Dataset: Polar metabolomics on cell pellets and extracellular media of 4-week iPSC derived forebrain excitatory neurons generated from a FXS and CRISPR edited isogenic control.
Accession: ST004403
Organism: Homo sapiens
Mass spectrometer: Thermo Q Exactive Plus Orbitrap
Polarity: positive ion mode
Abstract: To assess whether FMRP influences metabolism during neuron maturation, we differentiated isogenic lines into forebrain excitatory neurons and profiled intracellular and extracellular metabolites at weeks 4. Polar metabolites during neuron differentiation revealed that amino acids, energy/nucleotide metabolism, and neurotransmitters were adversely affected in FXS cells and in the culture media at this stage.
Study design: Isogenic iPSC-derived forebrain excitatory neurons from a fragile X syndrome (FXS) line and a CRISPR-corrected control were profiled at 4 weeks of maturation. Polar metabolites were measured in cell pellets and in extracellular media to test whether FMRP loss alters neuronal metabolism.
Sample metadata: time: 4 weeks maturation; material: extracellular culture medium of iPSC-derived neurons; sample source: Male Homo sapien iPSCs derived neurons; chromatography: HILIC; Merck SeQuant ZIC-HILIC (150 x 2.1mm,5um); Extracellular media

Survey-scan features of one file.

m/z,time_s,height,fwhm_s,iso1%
117.091,30,3.6e4,29,-
340.394,30,3.4e4,30,-
196.133,32,3.7e4,23,-
168.066,32,3.7e4,98,-
192.088,32,3.0e4,22,-
241.180,32,2.9e4,23,-
400.887,32,2.7e4,6,-
130.061,32,2.7e4,6,-
188.107,33,2.7e4,14,-
144.077,35,6.6e4,48,-
124.051,35,3.3e4,37,-
822.752,35,3.3e4,23,-
237.164,35,3.0e4,10,-
279.101,35,2.9e4,10,-
183.088,35,2.8e4,27,-
89.060,35,2.5e4,9,-
75.064,36,3.0e4,20,-
167.090,38,3.9e4,16,-
87.100,38,3.5e4,20,-
154.072,38,3.4e4,13,-
268.104,38,2.9e4,10,-
180.077,39,3.4e4,29,-
171.138,40,3.2e4,14,-
95.024,40,2.8e4,14,-
213.233,42,4.5e4,36,-
246.149,42,3.7e4,30,-
170.129,42,3.2e4,22,-
179.118,42,3.2e4,35,-
194.092,42,3.2e4,32,-
135.055,42,3.2e4,35,-
76.040,42,2.9e4,10,-
121.084,42,2.8e4,19,-
168.123,42,2.3e4,13,-
108.056,43,1.5e5,108,-
140.038,43,2.9e4,40,-
161.092,43,2.8e4,32,-
200.165,43,2.7e4,23,-
151.112,45,3.3e4,35,-
83.025,45,2.6e4,19,-
164.107,45,2.5e4,12,-
111.044,46,3.4e4,30,-
221.074,48,3.6e4,68,-
214.099,49,3.5e4,27,-
214.217,52,3.0e4,45,-
124.087,53,6.9e5,94,7
140.082,53,5.2e5,30,8
130.123,53,1.8e5,79,-
167.093,53,1.6e5,114,-
141.102,53,1.2e5,118,-
99.067,53,9.5e4,105,-
74.072,53,7.0e4,23,-
183.088,53,4.7e4,13,-
126.078,53,4.6e4,48,-
139.062,53,4.5e4,101,-
127.062,53,4.5e4,111,-
113.083,53,4.4e4,88,-
211.108,53,4.1e4,51,-
169.109,53,4.0e4,68,-
194.129,53,3.9e4,23,-
322.910,53,3.7e4,23,-
107.086,53,3.6e4,26,-
237.164,53,3.4e4,23,-
214.253,53,3.1e4,9,-
97.065,53,3.1e4,36,-
206.154,53,3.0e4,14,-
209.129,53,2.9e4,10,-
201.123,53,2.8e4,26,-
196.133,53,2.7e4,14,-
171.077,53,2.6e4,17,-
192.088,53,2.6e4,16,-
192.113,53,2.4e4,20,-
115.051,55,7.7e4,100,-
196.108,55,4.5e4,51,-
159.077,55,3.4e4,35,-
256.263,55,3.3e4,27,-
162.091,55,3.1e4,12,-
195.138,55,3.1e4,19,-
876.799,55,3.0e4,19,-
71.061,55,2.8e4,12,-
176.107,55,2.5e4,30,-
337.296,56,4.6e4,53,-
332.280,56,3.6e4,9,-
214.108,56,3.5e4,91,-
848.768,56,3.0e4,19,-
215.103,58,3.9e4,9,-
126.074,58,3.9e4,12,-
197.103,58,3.4e4,36,-
242.284,58,3.0e4,13,-
253.191,58,2.4e4,12,-
164.107,59,3.2e4,13,-
148.116,61,3.7e4,20,-
174.149,61,3.1e4,30,-
194.093,61,2.8e4,20,-
190.098,64,2.7e4,12,-
206.154,65,3.1e4,19,-
154.072,65,2.8e4,19,-
445.165,66,2.6e4,17,-
244.933,68,3.5e4,91,-
212.128,68,2.8e4,48,-
236.073,69,4.3e4,94,-
232.170,69,3.9e4,19,-
218.104,69,3.8e4,97,-
225.196,69,3.6e4,26,-
156.113,69,3.6e4,38,-
268.104,69,3.1e4,16,-
392.287,69,2.9e4,19,-
210.149,69,2.7e4,19,-
237.196,71,7.6e5,59,16
123.081,71,3.6e4,81,-
194.104,71,3.1e4,20,-
848.768,71,2.9e4,9,-
208.133,71,2.8e4,36,-
126.075,71,2.7e4,12,-
192.113,72,3.1e4,12,-
664.456,72,3.0e4,26,-
270.316,72,2.9e4,35,-
111.044,72,2.8e4,35,-
251.201,72,2.8e4,19,-
850.783,72,2.6e4,19,-
199.217,74,1.6e5,29,-
71.061,74,3.8e4,30,-
182.118,74,3.7e4,48,-
353.207,74,3.7e4,32,-
87.045,74,3.7e4,45,-
241.180,74,3.0e4,45,-
140.038,74,3.0e4,45,-
130.106,74,3.0e4,29,-
75.064,74,2.9e4,19,-
79.022,74,2.4e4,7,-
105.045,75,1.2e5,25,-
178.086,75,4.4e4,43,-
846.290,75,3.7e4,26,-
179.118,75,3.3e4,9,-
200.201,75,3.2e4,29,-
326.280,75,3.1e4,19,-
180.077,75,3.0e4,17,-
772.273,77,3.0e4,27,-
227.139,77,2.5e4,13,-
183.088,77,2.4e4,12,-
100.059,77,2.3e4,17,-
122.072,78,6.6e5,32,-
400.887,78,3.6e4,58,-
224.164,78,3.2e4,23,-
172.112,78,3.2e4,51,-
196.133,78,3.2e4,14,-
76.040,78,3.0e4,38,-
200.165,78,2.8e4,20,-
182.190,79,8.2e4,55,-
256.059,79,4.2e4,62,-
232.119,79,3.7e4,48,-
252.025,79,3.6e4,78,-
126.078,79,3.3e4,14,-
142.159,79,3.1e4,27,-
340.394,79,3.0e4,23,-
105.034,79,2.8e4,13,-
130.061,79,2.7e4,39,-
250.892,79,2.6e4,13,-
160.901,81,3.4e4,56,-
376.305,81,3.2e4,19,-
237.164,81,3.0e4,33,-
162.066,81,2.7e4,20,-
94.046,82,3.5e4,39,-
126.128,82,2.7e4,10,-
122.071,84,5.7e5,10,-
234.149,84,3.9e4,38,-
232.181,84,3.4e4,6,-
332.279,84,3.0e4,22,-
340.315,84,2.9e4,16,-
128.090,85,5.9e4,88,-
156.113,85,3.1e4,23,-
107.071,85,2.6e4,23,-
445.165,87,2.5e4,17,-
117.066,88,6.8e4,118,-
89.060,88,3.5e4,40,-
222.149,88,3.1e4,16,-
135.092,88,2.8e4,19,-
183.102,88,2.6e4,22,-
116.144,90,7.7e5,35,-
73.085,90,3.8e4,16,-
87.100,90,3.6e4,65,-
161.092,91,3.6e4,14,-
100.087,91,3.4e4,51,-
339.312,92,1.3e5,65,-
290.269,92,4.1e4,29,-
158.165,92,2.4e4,9,-
311.269,92,2.4e4,19,-
223.169,94,3.6e4,53,-
173.165,94,3.2e4,58,-
194.104,94,2.7e4,10,-
172.181,94,2.7e4,13,-
150.027,94,2.6e4,19,-
232.169,95,3.6e4,19,-
290.123,95,3.1e4,75,-
214.144,95,2.9e4,17,-
205.086,95,2.8e4,12,-
424.363,95,2.8e4,12,-
188.107,95,2.7e4,25,-
270.315,95,2.7e4,16,-
105.045,97,1.2e5,14,-
125.038,97,3.0e4,9,-
250.892,97,2.8e4,19,-
173.137,97,2.4e4,7,-
79.022,97,2.4e4,17,-
71.069,97,2.2e4,16,-
126.074,98,2.9e4,13,-
132.121,100,1.1e5,105,-
274.910,100,3.7e4,89,-
73.085,100,3.2e4,16,-
124.051,100,3.0e4,17,-
154.072,100,2.7e4,14,-
211.181,101,1.8e5,53,17
94.046,101,4.0e4,12,-
156.991,101,3.7e4,88,-
140.959,101,3.4e4,16,-
664.456,101,3.1e4,7,-
268.104,101,2.5e4,7,-
272.258,101,2.5e4,14,-
233.078,103,4.0e4,59,-
160.901,103,4.0e4,25,-
209.165,103,3.1e4,56,-
211.144,103,2.7e4,23,-
214.217,103,2.6e4,9,-
254.175,103,2.6e4,20,-
175.090,103,2.2e4,10,-
150.055,103,2.2e4,19,-
222.149,104,3.0e4,10,-
111.044,104,2.9e4,13,-
822.752,104,2.9e4,13,-
75.064,104,2.3e4,12,-
185.201,105,1.1e5,32,-
154.990,105,4.8e4,64,-
326.280,105,2.8e4,12,-
322.910,105,2.8e4,6,-
194.092,105,2.7e4,7,-
214.253,105,2.4e4,7,-
145.097,107,2.1e5,111,-
154.061,107,4.5e4,100,-
229.119,107,2.9e4,30,-
115.076,107,2.8e4,53,-
212.085,107,2.8e4,6,-
142.159,107,2.4e4,13,-
306.072,108,4.4e4,79,-
97.992,108,3.5e4,13,-
438.379,108,3.3e4,16,-
196.133,108,3.3e4,19,-
117.091,108,3.2e4,26,-
340.394,108,2.8e4,7,-
91.095,110,3.8e4,89,-
197.103,111,3.0e4,22,-
96.064,113,3.0e4,26,-
311.126,114,3.0e5,10,-
352.153,114,1.9e5,9,-
146.980,114,1.4e5,120,-
351.119,114,1.0e5,9,-
327.100,114,9.2e4,7,-
146.118,114,6.4e4,105,-
124.087,116,6.0e5,29,-
87.092,116,1.5e5,118,-
165.114,116,9.8e4,12,-
86.248,116,9.2e4,9,-
334.202,116,7.7e4,6,-
522.214,116,6.3e4,6,-
129.139,116,4.9e4,48,-
144.982,117,3.1e5,121,-
322.078,117,2.9e5,10,-
998.288,117,1.8e5,9,72
114.074,117,1.8e5,11,-
117.147,117,1.1e5,39,-
78.023,117,1.0e5,9,-
428.275,117,5.2e4,25,-
445.120,118,7.8e5,10,38
463.131,118,7.7e5,9,32
297.082,118,5.7e5,9,-
111.092,118,5.5e5,121,-
466.175,118,5.0e5,9,23
355.070,118,4.8e5,10,22
480.157,118,3.8e5,10,45
686.179,118,3.6e5,10,61
612.163,118,3.5e5,10,58
190.071,118,2.8e5,11,-
449.149,118,2.7e5,9,-
248.059,118,2.7e5,10,-
760.197,118,2.4e5,9,-
537.149,118,2.0e5,10,43
389.112,118,2.0e5,7,-
761.200,118,1.9e5,9,74
519.139,118,1.8e5,10,50
451.164,118,1.7e5,7,-
224.063,118,1.6e5,9,-
308.026,118,1.5e5,7,-
299.062,118,1.4e5,6,-
474.233,118,1.3e5,7,-
149.045,118,1.2e5,7,-
298.082,118,1.2e5,7,-
494.207,118,1.2e5,6,-
382.044,118,1.2e5,6,-
225.060,118,1.1e5,7,-
281.050,118,1.1e5,7,-
299.079,118,9.4e4,7,-
115.123,118,8.4e4,10,-
139.123,118,7.2e4,17,-
293.191,120,7.5e5,7,43
113.060,120,3.7e5,9,-
416.228,120,3.3e5,10,-
318.191,120,1.4e5,9,-
835.219,120,1.2e5,9,-
96.056,120,9.8e4,107,-
212.091,120,6.8e4,10,-
430.203,121,5.4e5,7,-
413.176,121,4.9e5,7,-
508.180,121,3.7e5,6,-
421.317,121,3.4e5,6,-
343.199,121,1.6e5,6,-
449.349,121,1.5e5,6,-
663.453,121,1.2e5,9,-
118.065,123,6.9e5,9,-
369.170,123,5.4e5,8,-
243.183,123,5.3e5,10,-
281.102,123,4.4e5,10,-
129.055,123,1.7e5,9,-
962.264,124,6.7e5,20,-
612.183,124,5.3e5,54,-
401.159,124,3.3e5,14,-
537.166,125,6.4e5,36,-
691.252,125,5.3e5,20,-
97.026,125,5.0e5,8,-
316.212,125,3.9e5,8,-
283.118,125,3.3e5,11,-
91.055,125,3.2e5,31,-
109.051,125,2.7e5,11,-
147.065,125,2.1e5,7,-
104.475,127,7.8e5,8,-
508.100,127,5.8e5,11,-
104.362,127,5.2e5,10,-
195.005,127,5.1e5,11,-
469.810,127,5.1e5,16,-
117.785,127,3.4e5,11,-
149.000,127,2.6e5,10,-
188.093,127,2.3e5,8,-
104.587,127,2.0e5,8,-
284.207,128,6.8e5,10,-
470.470,128,5.2e5,14,-
123.081,128,4.6e5,18,-
288.253,128,2.1e5,14,-
236.032,128,1.9e5,14,-
470.219,130,6.5e5,10,-
470.258,130,4.1e5,16,-
138.055,130,1.8e5,17,-
137.046,131,4.4e5,11,-
223.154,131,4.4e5,10,-
403.175,131,4.0e5,13,-
279.093,131,2.8e5,13,-
420.202,133,4.7e5,8,-
248.128,133,3.5e5,8,-
283.058,133,3.2e5,14,-
963.265,133,2.5e5,8,-
97.065,133,1.8e5,16,-
211.181,133,1.5e5,11,-
613.183,134,2.9e5,31,-
685.204,135,6.4e5,31,57
758.222,135,4.3e5,101,-
681.230,135,3.3e5,20,-
155.107,135,1.4e5,19,-
190.126,135,1.4e5,7,-
123.117,135,1.2e5,7,-
111.081,135,1.2e5,14,-
192.102,135,9.1e4,7,-
214.144,137,6.1e5,9,-
372.259,137,3.6e5,10,-
538.163,137,3.3e5,41,-
251.185,137,2.5e5,16,-
445.120,137,1.3e5,14,-
564.358,137,1.1e5,6,-
99.044,137,8.8e4,7,-
236.128,138,6.3e5,7,-
360.201,138,6.3e5,9,-
426.198,138,5.3e5,9,21
230.248,138,4.0e5,10,-
476.306,138,2.7e5,10,-
328.233,138,2.1e5,7,-
520.333,138,2.0e5,7,-
402.270,138,1.7e5,7,-
548.121,138,1.5e5,6,-
119.086,138,1.5e5,38,-
290.160,138,1.3e5,9,-
353.048,138,1.3e5,6,-
311.206,138,1.3e5,7,-
352.233,138,1.1e5,6,-
533.152,138,1.1e5,6,-
141.091,138,1.0e5,6,-
153.091,138,9.0e4,6,-
125.096,138,7.6e4,11,-
614.182,138,7.4e4,9,-
432.280,140,4.4e5,9,-
209.138,140,3.8e5,10,-
442.112,140,3.0e5,9,-
983.242,140,2.8e5,11,-
109.102,140,2.6e5,24,-
418.246,140,2.0e5,9,-
228.196,140,1.8e5,27,-
